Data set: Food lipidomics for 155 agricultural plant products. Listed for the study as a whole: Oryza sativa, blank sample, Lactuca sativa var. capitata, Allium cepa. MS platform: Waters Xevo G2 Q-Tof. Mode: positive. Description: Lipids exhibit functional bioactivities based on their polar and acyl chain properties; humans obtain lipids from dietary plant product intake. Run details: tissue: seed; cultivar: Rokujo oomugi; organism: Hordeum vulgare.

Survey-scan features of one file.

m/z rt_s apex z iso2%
684.542 148 1.1e3 - -
215.127 148 6.4e2 - -
649.505 148 1.9e3 1 -
632.499 148 9.8e2 - -
251.162 148 7.9e2 - -
293.184 148 6.9e2 - -
169.122 148 6.5e2 - -
217.107 148 6.2e2 - -
687.479 149 1.2e3 - -
255.159 149 1.1e3 - -
181.088 149 7.2e2 - -
211.098 149 6.5e2 - -
171.149 149 1.2e3 - -
193.121 149 1.1e3 - -
185.113 149 1.1e3 - -
631.483 150 1.4e3 - -
237.148 150 8.0e2 - -
223.135 150 7.7e2 - -
255.196 150 7.7e2 - -
281.136 150 7.3e2 - -
199.171 150 7.1e2 - -
228.129 150 6.3e2 - -
551.392 150 1.7e3 - -
139.051 150 1.1e3 - -
985.648 150 1.0e3 - -
244.154 150 6.8e2 - -
220.156 150 5.7e2 - -
170.130 150 1.8e3 - -
157.086 150 1.8e3 - -
251.182 150 1.3e3 - -
566.389 150 1.0e3 - -
262.161 150 9.5e2 - -
293.172 150 7.3e2 - -
237.174 150 6.3e2 - -
496.324 150 5.8e2 - -
775.517 151 9.6e2 - -
835.583 151 7.7e2 - -
125.094 151 6.6e2 - -
380.315 151 9.3e2 - -
185.117 151 8.3e2 - -
834.579 151 8.1e2 - -
187.098 151 7.7e2 - -
241.142 151 7.4e2 - -
153.091 151 7.4e2 - -
258.167 151 6.2e2 - -
239.131 151 9.6e2 - -
218.135 151 8.4e2 - -
288.185 151 7.9e2 - -
834.594 151 7.4e2 - -
833.580 151 6.1e2 - -
354.335 152 1.4e3 - -
139.075 152 1.2e3 - -
629.482 152 1.1e3 - -
197.118 152 1.1e3 - -
195.125 152 8.8e2 - -
833.552 152 8.0e2 - -
165.094 152 6.1e2 - -
288.177 152 6.0e2 - -
441.336 152 7.9e2 - -
318.190 152 7.8e2 - -
280.162 152 5.8e2 - -
209.117 152 9.4e2 - -
1008.631 152 8.5e2 - -
213.146 152 7.0e2 - -
179.101 152 6.9e2 - -
167.104 152 1.2e3 - -
833.542 152 6.3e2 - -
439.323 152 6.1e2 - -
457.332 153 1.0e3 - -
267.149 153 7.2e2 - -
496.335 153 6.7e2 - -
337.292 153 1.2e3 - -
253.180 153 7.7e2 - -
814.572 153 7.0e2 - -
151.112 153 7.0e2 - -
349.314 153 6.7e2 - -
255.160 154 1.3e3 - -
269.250 154 9.6e2 - -
285.216 154 6.4e2 - -
613.482 155 1.3e3 1 -
775.519 155 1.1e3 - -
283.155 155 5.9e2 - -
201.113 155 9.9e2 - -
267.119 155 6.5e2 - -
243.121 156 1.5e3 - -
179.108 156 1.2e3 - -
151.098 156 8.5e2 - -
673.522 156 6.7e2 - -
244.158 156 6.5e2 - -
269.246 156 1.5e3 - -
251.186 156 1.2e3 - -
239.133 156 8.2e2 - -
274.168 156 6.6e2 - -
443.328 156 1.9e3 - -
391.284 156 1.5e3 - -
195.139 156 7.4e2 - -
115.077 156 6.5e2 - -
269.136 157 1.1e3 - -
169.121 157 9.9e2 - -
352.319 157 5.8e2 - -
